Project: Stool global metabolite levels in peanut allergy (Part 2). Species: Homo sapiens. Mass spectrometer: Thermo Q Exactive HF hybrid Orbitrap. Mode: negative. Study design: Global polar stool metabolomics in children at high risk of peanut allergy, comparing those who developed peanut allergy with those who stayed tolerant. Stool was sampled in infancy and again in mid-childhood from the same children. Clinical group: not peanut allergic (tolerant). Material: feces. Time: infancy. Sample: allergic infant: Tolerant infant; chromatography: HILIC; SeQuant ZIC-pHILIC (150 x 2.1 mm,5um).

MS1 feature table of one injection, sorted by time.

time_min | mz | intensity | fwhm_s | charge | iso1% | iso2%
11.61 | 288.1200 | 4.8e4 | 30 | - | - | -
11.61 | 142.0504 | 4.0e4 | 17 | - | - | -
11.63 | 250.0930 | 2.6e5 | 13 | 1 | 8 | -
11.63 | 218.0302 | 1.2e5 | 22 | - | - | -
11.63 | 95.9792 | 1.1e5 | 27 | - | - | -
11.63 | 96.9688 | 9.8e4 | 42 | - | - | -
11.63 | 119.0342 | 7.3e4 | 17 | - | - | -
11.63 | 353.1564 | 5.8e4 | 10 | - | - | -
11.63 | 123.9015 | 4.6e4 | 16 | - | - | -
11.63 | 144.0661 | 4.5e4 | 9 | - | - | -
11.66 | 95.9790 | 1.3e5 | 15 | 1 | 14 | -
11.66 | 211.0244 | 9.6e4 | 12 | - | - | -
11.66 | 141.0162 | 7.6e4 | 19 | - | - | -
11.66 | 302.0551 | 7.5e4 | 15 | - | - | -
11.66 | 163.0238 | 4.5e4 | 9 | - | - | -
11.66 | 348.0906 | 3.8e4 | 12 | - | - | -
11.66 | 225.0614 | 3.7e4 | 12 | - | - | -
11.69 | 146.0139 | 3.1e5 | 7 | - | - | -
11.69 | 326.1090 | 1.9e5 | 12 | 1 | 14 | -
11.69 | 243.0179 | 1.6e5 | 13 | - | - | -
11.69 | 101.0235 | 1.4e5 | 23 | - | - | -
11.69 | 216.0510 | 1.3e5 | 25 | - | - | -
11.69 | 291.0485 | 1.0e5 | 10 | - | - | -
11.69 | 293.0425 | 8.7e4 | 14 | - | - | -
11.69 | 94.9631 | 7.3e4 | 12 | - | - | -
11.69 | 234.0616 | 5.5e4 | 14 | - | - | -
11.69 | 125.0102 | 5.0e4 | 11 | - | - | -
11.69 | 480.1835 | 4.3e4 | 14 | - | - | -
11.69 | 131.0454 | 4.2e4 | 13 | - | - | -
11.69 | 233.0665 | 3.9e4 | 13 | - | - | -
11.69 | 570.2155 | 3.8e4 | 12 | - | - | -
11.71 | 251.0772 | 2.6e5 | 13 | 1 | 8 | -
11.71 | 349.1616 | 1.8e5 | 16 | 1 | 16 | -
11.71 | 227.0558 | 1.5e5 | 13 | 1 | 11 | -
11.71 | 201.0402 | 1.2e5 | 16 | - | - | -
11.71 | 387.1191 | 1.0e5 | 11 | 1 | 8 | -
11.71 | 76.9689 | 7.3e4 | 54 | - | - | -
11.71 | 103.9981 | 5.1e4 | 20 | - | - | -
11.71 | 203.0557 | 4.8e4 | 22 | - | - | -
11.71 | 188.9620 | 4.2e4 | 11 | - | - | -
11.71 | 354.0863 | 3.8e4 | 10 | - | - | -
11.71 | 320.0109 | 3.7e4 | 14 | - | - | -
11.73 | 249.0613 | 1.7e5 | 16 | 1 | 12 | -
11.73 | 462.0921 | 1.7e5 | 18 | 1 | 25 | -
11.73 | 467.1170 | 1.4e5 | 13 | 1 | 22 | -
11.73 | 240.0511 | 1.4e5 | 12 | - | - | -
11.73 | 172.0722 | 1.2e5 | 10 | - | - | -
11.73 | 278.0881 | 7.8e4 | 16 | - | - | -
11.73 | 94.9961 | 7.4e4 | 33 | - | - | -
11.73 | 117.0548 | 5.4e4 | 9 | - | - | -
11.73 | 183.0657 | 3.7e4 | 11 | - | - | -
11.75 | 258.0383 | 1.3e5 | 10 | - | - | -
11.75 | 315.0810 | 1.3e5 | 13 | - | - | -
11.75 | 143.0708 | 1.1e5 | 16 | - | - | -
11.75 | 154.0613 | 9.9e4 | 14 | - | - | -
11.75 | 130.0504 | 9.3e4 | 17 | - | - | -
11.75 | 222.0436 | 6.8e4 | 16 | - | - | -
11.75 | 96.9762 | 6.0e4 | 14 | - | - | -
11.75 | 147.0422 | 5.7e4 | 12 | - | - | -
11.75 | 126.0025 | 5.6e4 | 7 | - | - | -
11.75 | 268.0497 | 5.2e4 | 10 | - | - | -
11.75 | 191.0187 | 4.9e4 | 10 | - | - | -
11.75 | 244.0936 | 3.9e4 | 13 | - | - | -
11.78 | 409.1573 | 1.3e5 | 10 | - | - | -
11.78 | 94.9625 | 5.9e4 | 20 | - | - | -
11.78 | 74.9926 | 5.3e4 | 6 | - | - | -
11.78 | 293.0990 | 5.3e4 | 12 | - | - | -
11.78 | 135.0444 | 5.0e4 | 20 | - | - | -
11.78 | 202.0029 | 4.0e4 | 15 | - | - | -
11.78 | 110.9628 | 3.9e4 | 10 | - | - | -
11.78 | 231.0619 | 3.8e4 | 10 | - | - | -
11.78 | 250.0581 | 3.7e4 | 9 | - | - | -
11.81 | 290.0702 | 3.0e5 | 14 | 1 | 14 | -
11.81 | 218.0666 | 2.6e5 | 20 | - | - | -
11.81 | 247.0934 | 1.1e5 | 15 | - | - | -
11.81 | 205.0713 | 9.2e4 | 23 | - | - | -
11.81 | 146.4650 | 4.2e4 | 6 | - | - | -
11.81 | 145.6271 | 4.0e4 | 6 | - | - | -
11.81 | 160.0605 | 3.9e4 | 20 | - | - | -
11.81 | 374.0971 | 3.7e4 | 9 | - | - | -
11.83 | 130.0501 | 9.5e4 | 16 | - | - | -
11.83 | 231.0176 | 8.8e4 | 14 | - | - | -
11.83 | 115.0392 | 5.3e4 | 20 | - | - | -
11.83 | 165.0188 | 5.1e4 | 9 | - | - | -
11.83 | 98.0238 | 4.6e4 | 23 | - | - | -
11.83 | 142.0506 | 4.4e4 | 4 | - | - | -
11.83 | 234.1691 | 4.0e4 | 19 | - | - | -
11.85 | 241.0115 | 1.2e5 | 15 | - | - | -
11.85 | 629.1698 | 1.1e5 | 16 | 1 | 25 | 12
11.85 | 173.9982 | 9.6e4 | 11 | - | - | -
11.85 | 166.0137 | 5.5e4 | 13 | - | - | -
11.85 | 252.0184 | 3.8e4 | 14 | - | - | -
11.88 | 159.0292 | 1.4e5 | 14 | - | - | -
11.88 | 131.0609 | 8.4e4 | 21 | - | - | -
11.88 | 117.0550 | 5.0e4 | 10 | - | - | -
11.88 | 122.0239 | 4.8e4 | 11 | - | - | -
11.88 | 134.9604 | 4.2e4 | 15 | - | - | -
11.88 | 284.0863 | 3.7e4 | 15 | - | - | -
11.90 | 101.0598 | 1.7e5 | 22 | - | - | -
11.90 | 148.0431 | 6.3e4 | 11 | - | - | -
11.90 | 173.0451 | 5.0e4 | 7 | - | - | -
11.90 | 181.0138 | 4.7e4 | 20 | - | - | -
11.92 | 207.0505 | 2.7e5 | 19 | - | - | -
11.92 | 156.0294 | 2.6e5 | 5 | - | - | -
11.92 | 151.0392 | 9.4e4 | 22 | - | - | -
11.92 | 265.0566 | 8.1e4 | 18 | - | - | -
11.92 | 91.0390 | 6.9e4 | 22 | - | - | -
11.92 | 329.0735 | 6.3e4 | 9 | - | - | -
11.92 | 129.0548 | 4.8e4 | 13 | - | - | -
11.92 | 75.0075 | 4.6e4 | 11 | - | - | -
11.92 | 208.0202 | 4.3e4 | 11 | - | - | -
11.94 | 166.0537 | 1.1e5 | 52 | - | - | -
11.94 | 129.0171 | 7.7e4 | 9 | - | - | -
11.94 | 159.0656 | 7.3e4 | 27 | - | - | -
11.94 | 111.0192 | 6.4e4 | 17 | - | - | -
11.94 | 92.0207 | 4.7e4 | 27 | - | - | -
11.94 | 439.1092 | 3.8e4 | 20 | - | - | -
11.97 | 102.0369 | 1.1e5 | 12 | - | - | -
11.97 | 117.0185 | 1.1e5 | 11 | - | - | -
11.97 | 146.9644 | 1.1e5 | 8 | - | - | -
11.97 | 189.0400 | 7.5e4 | 22 | - | - | -
11.97 | 148.0006 | 7.4e4 | 18 | - | - | -
11.97 | 96.9764 | 6.2e4 | 12 | - | - | -
11.97 | 132.0025 | 5.5e4 | 15 | - | - | -
11.97 | 122.9666 | 5.4e4 | 10 | - | - | -
11.97 | 135.0444 | 4.7e4 | 9 | - | - | -
11.99 | 85.0284 | 2.9e5 | 8 | - | - | -
11.99 | 102.0735 | 2.0e5 | 19 | - | - | -
11.99 | 90.0265 | 7.9e4 | 19 | - | - | -
11.99 | 147.0643 | 7.2e4 | 20 | - | - | -
11.99 | 118.0500 | 6.7e4 | 5 | - | - | -
11.99 | 166.0140 | 6.3e4 | 9 | - | - | -
11.99 | 147.0561 | 4.5e4 | 18 | - | - | -
12.01 | 154.0113 | 2.1e5 | 12 | - | - | -
12.01 | 157.1227 | 1.6e5 | 60 | - | - | -
12.01 | 143.0706 | 1.3e5 | 11 | - | - | -
12.01 | 341.1088 | 1.1e5 | 24 | - | - | -
12.01 | 160.0610 | 9.3e4 | 15 | - | - | -
12.01 | 115.0755 | 7.9e4 | 16 | - | - | -
12.01 | 147.4196 | 7.8e4 | 11 | - | - | -
12.01 | 146.6401 | 7.6e4 | 14 | - | - | -
12.01 | 131.0706 | 7.4e4 | 8 | - | - | -
12.03 | 129.0186 | 2.7e5 | 14 | - | - | -
12.03 | 147.4531 | 2.2e5 | 13 | - | - | -
12.03 | 146.6068 | 2.2e5 | 9 | - | - | -
12.03 | 251.0032 | 1.5e5 | 19 | - | - | -
12.03 | 121.0286 | 1.3e5 | 23 | - | - | -
12.03 | 295.0669 | 1.1e5 | 10 | - | - | -
12.03 | 218.0124 | 1.1e5 | 18 | - | - | -
12.03 | 264.1089 | 1.0e5 | 19 | - | - | -
12.03 | 317.0494 | 9.4e4 | 9 | - | - | -
12.03 | 169.0111 | 7.9e4 | 11 | - | - | -
12.03 | 171.1384 | 7.4e4 | 31 | - | - | -
12.03 | 164.0712 | 7.3e4 | 12 | - | - | -
12.03 | 269.0880 | 6.0e4 | 25 | - | - | -
12.03 | 174.9854 | 5.5e4 | 10 | - | - | -
12.03 | 134.9603 | 5.2e4 | 7 | - | - | -
12.06 | 147.0108 | 1.6e5 | 18 | - | - | -
12.06 | 86.5156 | 7.5e4 | 12 | - | - | -
12.06 | 283.2642 | 7.5e4 | 13 | - | - | -
12.06 | 113.0345 | 5.7e4 | 19 | - | - | -
12.06 | 209.0299 | 5.2e4 | 11 | - | - | -
12.06 | 487.1672 | 5.1e4 | 27 | - | - | -
12.06 | 74.9926 | 4.5e4 | 7 | - | - | -
12.06 | 147.0983 | 4.4e4 | 13 | - | - | -
12.06 | 287.0497 | 4.4e4 | 8 | - | - | -
12.06 | 75.0076 | 4.4e4 | 16 | - | - | -
12.06 | 111.5071 | 3.8e4 | 8 | - | - | -
12.08 | 202.0351 | 2.1e5 | 13 | - | - | -
12.08 | 146.9653 | 1.1e5 | 12 | - | - | -
12.08 | 95.9792 | 9.3e4 | 20 | - | - | -
12.08 | 142.0502 | 8.1e4 | 12 | - | - | -
12.08 | 147.0022 | 5.9e4 | 14 | - | - | -
12.08 | 297.0982 | 5.6e4 | 7 | - | - | -
12.08 | 369.1152 | 5.3e4 | 8 | - | - | -
12.08 | 98.9657 | 4.4e4 | 12 | - | - | -
12.08 | 135.0444 | 4.2e4 | 10 | - | - | -
12.10 | 124.0067 | 1.5e5 | 10 | - | - | -
12.10 | 80.0107 | 7.5e4 | 77 | - | - | -
12.10 | 131.0706 | 6.8e4 | 8 | - | - | -
12.10 | 119.0341 | 4.6e4 | 11 | - | - | -
12.10 | 259.1413 | 3.9e4 | 8 | - | - | -
12.13 | 224.0231 | 1.3e5 | 14 | - | - | -
12.13 | 148.0605 | 6.4e4 | 11 | - | - | -
12.13 | 129.0550 | 5.4e4 | 12 | - | - | -
12.13 | 223.0454 | 5.3e4 | 19 | - | - | -
12.13 | 126.0163 | 4.7e4 | 11 | - | - | -
12.15 | 108.0415 | 1.4e5 | 13 | - | - | -
12.15 | 190.0716 | 1.1e5 | 12 | - | - | -
12.15 | 163.0066 | 7.7e4 | 11 | - | - | -
12.15 | 264.0406 | 6.7e4 | 9 | - | - | -
12.15 | 165.0399 | 5.4e4 | 12 | - | - | -
12.15 | 96.9763 | 5.2e4 | 7 | - | - | -
12.15 | 225.0610 | 5.1e4 | 8 | - | - | -
12.15 | 188.0171 | 5.0e4 | 7 | - | - | -
12.15 | 105.0374 | 4.5e4 | 14 | - | - | -
12.15 | 98.0237 | 4.1e4 | 17 | - | - | -
12.15 | 144.0274 | 4.1e4 | 8 | - | - | -
12.15 | 232.0073 | 4.0e4 | 15 | - | - | -
12.15 | 102.0739 | 3.9e4 | 8 | - | - | -
12.15 | 74.0125 | 3.8e4 | 11 | - | - | -
12.15 | 75.0269 | 3.6e4 | 15 | - | - | -
12.17 | 193.0171 | 2.0e5 | 15 | - | - | -
12.17 | 93.0336 | 1.6e5 | 7 | - | - | -
12.17 | 117.0549 | 5.3e4 | 9 | - | - | -
12.17 | 278.0882 | 4.8e4 | 15 | - | - | -
12.17 | 94.9966 | 4.2e4 | 11 | - | - | -
12.17 | 271.0683 | 3.7e4 | 10 | - | - | -
12.19 | 101.0599 | 1.8e5 | 28 | - | - | -
12.19 | 291.1672 | 1.0e5 | 13 | - | - | -
12.19 | 92.0207 | 5.0e4 | 15 | - | - | -
12.19 | 104.0532 | 4.5e4 | 13 | - | - | -
12.19 | 236.0776 | 3.6e4 | 8 | - | - | -
12.21 | 143.0709 | 8.8e4 | 13 | - | - | -
12.21 | 162.0765 | 8.8e4 | 25 | - | - | -
12.21 | 131.0706 | 6.6e4 | 17 | - | - | -
12.21 | 118.0502 | 6.3e4 | 16 | - | - | -
12.21 | 111.0190 | 6.0e4 | 26 | - | - | -
12.21 | 104.0149 | 5.0e4 | 12 | - | - | -
12.21 | 135.0444 | 3.6e4 | 16 | - | - | -
12.24 | 117.0408 | 2.5e5 | 4 | - | - | -
12.24 | 116.9949 | 2.3e5 | 7 | - | - | -
12.24 | 382.1356 | 8.3e4 | 26 | - | - | -
12.24 | 95.9792 | 8.2e4 | 13 | - | - | -
12.24 | 134.9603 | 5.4e4 | 27 | - | - | -
12.24 | 119.0229 | 5.0e4 | 5 | - | - | -
12.24 | 105.9348 | 4.6e4 | 20 | - | - | -
12.24 | 122.9663 | 4.5e4 | 13 | - | - | -
12.24 | 445.1311 | 3.8e4 | 13 | - | - | -
12.26 | 191.0191 | 1.8e5 | 12 | - | - | -
12.26 | 166.9570 | 5.4e4 | 9 | - | - | -
12.26 | 253.0564 | 5.1e4 | 9 | - | - | -
12.26 | 96.9765 | 4.9e4 | 11 | - | - | -
12.26 | 231.0503 | 4.4e4 | 15 | - | - | -
12.28 | 159.0042 | 1.9e5 | 18 | - | - | -
12.28 | 196.0697 | 1.5e5 | 12 | - | - | -
12.28 | 319.0342 | 9.7e4 | 15 | - | - | -
12.28 | 247.0933 | 7.2e4 | 16 | - | - | -
12.28 | 151.0391 | 6.6e4 | 13 | - | - | -
12.28 | 123.9012 | 5.7e4 | 12 | - | - | -
12.28 | 146.6066 | 5.5e4 | 10 | - | - | -
12.28 | 237.0840 | 5.0e4 | 11 | - | - | -
12.28 | 124.0396 | 3.8e4 | 19 | - | - | -
12.30 | 112.9985 | 5.3e4 | 15 | - | - | -
12.30 | 349.1839 | 4.6e4 | 8 | - | - | -
12.30 | 115.0140 | 4.3e4 | 8 | - | - | -
12.30 | 119.0339 | 3.7e4 | 24 | - | - | -
12.33 | 134.9605 | 6.4e4 | 21 | - | - | -
12.33 | 129.0550 | 5.1e4 | 13 | - | - | -
12.33 | 128.0346 | 4.4e4 | 12 | - | - | -
12.33 | 174.0460 | 3.9e4 | 12 | - | - | -
12.35 | 162.0769 | 7.2e4 | 6 | - | - | -
12.35 | 201.0011 | 5.8e4 | 8 | - | - | -
12.35 | 171.1493 | 4.9e4 | 8 | - | - | -
12.35 | 235.1698 | 4.8e4 | 8 | - | - | -
12.35 | 143.0342 | 4.6e4 | 14 | - | - | -
12.35 | 93.0003 | 4.2e4 | 50 | - | - | -
12.35 | 165.0401 | 4.0e4 | 13 | - | - | -
12.37 | 480.1834 | 2.9e5 | 12 | 1 | 22 | -
12.37 | 114.0552 | 2.7e5 | 155 | - | - | -
12.37 | 101.0235 | 1.7e5 | 24 | - | - | -
12.37 | 143.0708 | 1.4e5 | 8 | - | - | -
12.37 | 343.1242 | 1.3e5 | 16 | - | - | -
12.37 | 110.9844 | 8.8e4 | 16 | - | - | -
12.37 | 117.9983 | 7.4e4 | 15 | - | - | -
12.37 | 116.7421 | 5.5e4 | 8 | - | - | -
12.37 | 112.9981 | 4.8e4 | 19 | - | - | -
12.37 | 117.2956 | 4.6e4 | 7 | - | - | -
12.37 | 113.0236 | 4.0e4 | 7 | - | - | -
12.37 | 148.0431 | 4.0e4 | 15 | - | - | -
12.39 | 166.0139 | 1.6e5 | 26 | - | - | -
12.39 | 145.0502 | 8.2e4 | 32 | - | - | -
12.39 | 90.0265 | 7.9e4 | 6 | - | - | -
12.39 | 92.0204 | 6.2e4 | 27 | - | - | -
12.39 | 91.0391 | 5.6e4 | 6 | - | - | -
12.39 | 115.0391 | 5.4e4 | 17 | - | - | -
12.39 | 491.1623 | 5.0e4 | 10 | - | - | -
12.42 | 334.1255 | 2.9e5 | 12 | - | - | -
12.42 | 139.0005 | 2.2e5 | 12 | - | - | -
12.42 | 117.3193 | 1.7e5 | 9 | - | - | -
12.42 | 116.7184 | 1.6e5 | 12 | - | - | -
12.42 | 169.0113 | 1.4e5 | 13 | - | - | -
12.42 | 165.0187 | 9.0e4 | 19 | - | - | -
12.42 | 295.0669 | 6.7e4 | 7 | - | - | -
12.42 | 89.0384 | 6.2e4 | 77 | - | - | -
12.42 | 172.9762 | 5.8e4 | 8 | - | - | -
12.42 | 325.1137 | 4.8e4 | 11 | - | - | -
12.42 | 73.0395 | 4.6e4 | 16 | - | - | -
12.42 | 178.9930 | 4.5e4 | 7 | - | - | -
12.44 | 116.7187 | 1.5e5 | 13 | - | - | -
12.44 | 104.0344 | 1.0e5 | 13 | - | - | -
12.44 | 146.6068 | 7.2e4 | 5 | - | - | -
12.44 | 147.4531 | 6.9e4 | 18 | - | - | -
12.44 | 85.0285 | 6.8e4 | 20 | - | - | -
12.44 | 303.0525 | 5.5e4 | 7 | - | - | -
12.44 | 317.0483 | 4.5e4 | 5 | - | - | -
12.46 | 103.0391 | 2.7e5 | 43 | - | - | -
12.46 | 113.0347 | 5.3e4 | 24 | - | - | -
12.48 | 260.1252 | 7.2e4 | 13 | - | - | -
12.48 | 112.0394 | 6.6e4 | 11 | - | - | -
12.48 | 190.0173 | 6.4e4 | 17 | - | - | -
12.48 | 89.0084 | 6.2e4 | 28 | - | - | -
12.48 | 94.9627 | 5.0e4 | 16 | - | - | -
12.48 | 223.0276 | 4.7e4 | 12 | - | - | -
12.48 | 221.9716 | 4.5e4 | 14 | - | - | -
12.48 | 130.0219 | 4.3e4 | 8 | - | - | -
12.48 | 103.9979 | 4.0e4 | 6 | - | - | -
12.50 | 159.0292 | 1.1e5 | 13 | - | - | -
12.50 | 151.0394 | 5.3e4 | 34 | - | - | -
12.50 | 244.1412 | 4.4e4 | 14 | - | - | -
12.50 | 171.1499 | 4.3e4 | 17 | - | - | -
12.50 | 174.0515 | 4.3e4 | 8 | - | - | -
12.52 | 141.0190 | 1.1e5 | 9 | - | - | -
12.52 | 129.0550 | 4.1e4 | 21 | - | - | -
12.52 | 142.0504 | 4.0e4 | 23 | - | - | -
12.52 | 135.0445 | 4.0e4 | 21 | - | - | -
12.55 | 141.0186 | 9.6e4 | 14 | - | - | -
12.55 | 355.0880 | 8.0e4 | 14 | - | - | -
12.55 | 216.1350 | 7.4e4 | 14 | - | - | -
12.55 | 122.9668 | 6.2e4 | 20 | - | - | -
12.55 | 131.0707 | 4.6e4 | 13 | - | - | -
12.57 | 292.0860 | 4.6e4 | 13 | - | - | -
12.57 | 92.0206 | 4.1e4 | 13 | - | - | -
12.59 | 280.1037 | 1.2e5 | 14 | 1 | 10 | -
12.59 | 218.0123 | 9.4e4 | 13 | - | - | -
12.59 | 131.0343 | 5.1e4 | 5 | - | - | -
12.59 | 96.9765 | 4.7e4 | 15 | - | - | -
12.59 | 89.0389 | 4.4e4 | 7 | - | - | -
12.59 | 164.0712 | 4.0e4 | 33 | - | - | -
12.61 | 123.9011 | 5.1e4 | 21 | - | - | -
12.61 | 294.0831 | 4.0e4 | 12 | - | - | -
12.63 | 161.0451 | 1.4e5 | 15 | - | - | -
12.63 | 105.9351 | 4.0e4 | 16 | - | - | -
12.66 | 111.0191 | 5.1e4 | 18 | - | - | -
12.66 | 131.0344 | 4.5e4 | 21 | - | - | -
12.68 | 89.0384 | 5.5e4 | 9 | - | - | -
12.68 | 163.0243 | 4.8e4 | 9 | - | - | -
12.68 | 182.0089 | 4.5e4 | 12 | - | - | -
12.70 | 275.1249 | 2.0e5 | 13 | 1 | 9 | -
12.70 | 164.0641 | 5.6e4 | 31 | 1 | 7 | -
12.70 | 217.0350 | 4.9e4 | 15 | - | - | -
12.70 | 133.0136 | 4.6e4 | 8 | - | - | -
12.70 | 118.0502 | 4.5e4 | 23 | - | - | -
12.70 | 171.1384 | 4.2e4 | 17 | - | - | -
12.70 | 344.1937 | 3.7e4 | 17 | 1 | 11 | -
12.72 | 190.0355 | 4.0e4 | 9 | - | - | -
12.72 | 119.0343 | 3.7e4 | 12 | - | - | -
12.74 | 232.0280 | 1.1e5 | 14 | 1 | 9 | -
12.76 | 134.9607 | 4.8e4 | 21 | - | - | -
12.78 | 284.0736 | 1.0e5 | 15 | 1 | 8 | -
12.78 | 175.0243 | 9.5e4 | 13 | - | - | -
12.78 | 118.0220 | 4.4e4 | 16 | - | - | -
12.78 | 96.9764 | 3.9e4 | 5 | - | - | -
12.83 | 131.0708 | 5.0e4 | 12 | - | - | -
12.85 | 178.0716 | 1.6e5 | 14 | 1 | 5 | -
12.85 | 128.0346 | 3.6e4 | 9 | - | - | -
12.87 | 179.0015 | 1.0e5 | 12 | - | - | -
12.87 | 261.0284 | 8.5e4 | 17 | 1 | 8 | -
12.87 | 89.0382 | 4.5e4 | 9 | - | - | -
12.87 | 117.0549 | 4.4e4 | 55 | - | - | -
12.87 | 103.0211 | 4.3e4 | 10 | - | - | -
12.89 | 115.0756 | 8.8e4 | 49 | - | - | -
12.89 | 207.0504 | 4.8e4 | 16 | 1 | 6 | -
12.91 | 179.0556 | 2.2e5 | 16 | 1 | 3 | -
12.91 | 247.0306 | 1.2e5 | 15 | - | - | -
12.91 | 103.0215 | 7.9e4 | 14 | - | - | -
12.91 | 89.0384 | 5.2e4 | 21 | - | - | -
13.00 | 96.9688 | 1.0e5 | 51 | - | - | -
13.00 | 145.0501 | 3.9e4 | 29 | - | - | -
13.02 | 122.0240 | 4.9e4 | 13 | - | - | -
13.05 | 148.9908 | 7.2e4 | 12 | - | - | -
13.05 | 146.9655 | 4.6e4 | 23 | - | - | -
13.07 | 162.9596 | 4.9e4 | 43 | - | - | -
13.09 | 151.0395 | 4.7e4 | 21 | - | - | -
13.14 | 200.9858 | 7.7e4 | 14 | 1 | 8 | -
13.16 | 216.1349 | 1.3e5 | 14 | 1 | 8 | -
13.16 | 132.9855 | 1.1e5 | 15 | - | - | -
13.16 | 133.0403 | 8.1e4 | 6 | - | - | -
13.16 | 171.1386 | 3.8e4 | 34 | - | - | -
13.18 | 89.0081 | 5.1e4 | 8 | - | - | -
13.20 | 163.0243 | 2.5e5 | 14 | 1 | 4 | -
13.22 | 184.9674 | 4.3e4 | 39 | - | - | -
13.22 | 164.0712 | 3.8e4 | 18 | - | - | -
13.24 | 121.0287 | 1.6e5 | 95 | - | - | -
13.24 | 720.2199 | 4.8e4 | 25 | - | - | -
13.24 | 134.9604 | 4.3e4 | 23 | - | - | -
13.28 | 95.9791 | 9.6e4 | 369 | - | - | -
13.28 | 162.9596 | 5.3e4 | 11 | - | - | -
13.33 | 94.9631 | 4.0e4 | 13 | - | - | -
13.35 | 122.9668 | 1.1e5 | 42 | - | - | -
13.35 | 89.0084 | 5.4e4 | 25 | - | - | -
13.37 | 172.9574 | 1.2e5 | 132 | - | - | -
13.37 | 353.0725 | 6.8e4 | 20 | 1 | 12 | -
13.37 | 355.0880 | 4.5e4 | 21 | 1 | 13 | -
13.37 | 117.0549 | 4.1e4 | 22 | - | - | -
13.37 | 145.0500 | 3.8e4 | 25 | - | - | -
13.39 | 164.0712 | 4.9e4 | 9 | 1 | 16 | -
13.39 | 131.0708 | 4.4e4 | 19 | - | - | -
13.41 | 96.9764 | 4.2e4 | 19 | - | - | -
13.41 | 94.9965 | 3.9e4 | 14 | - | - | -
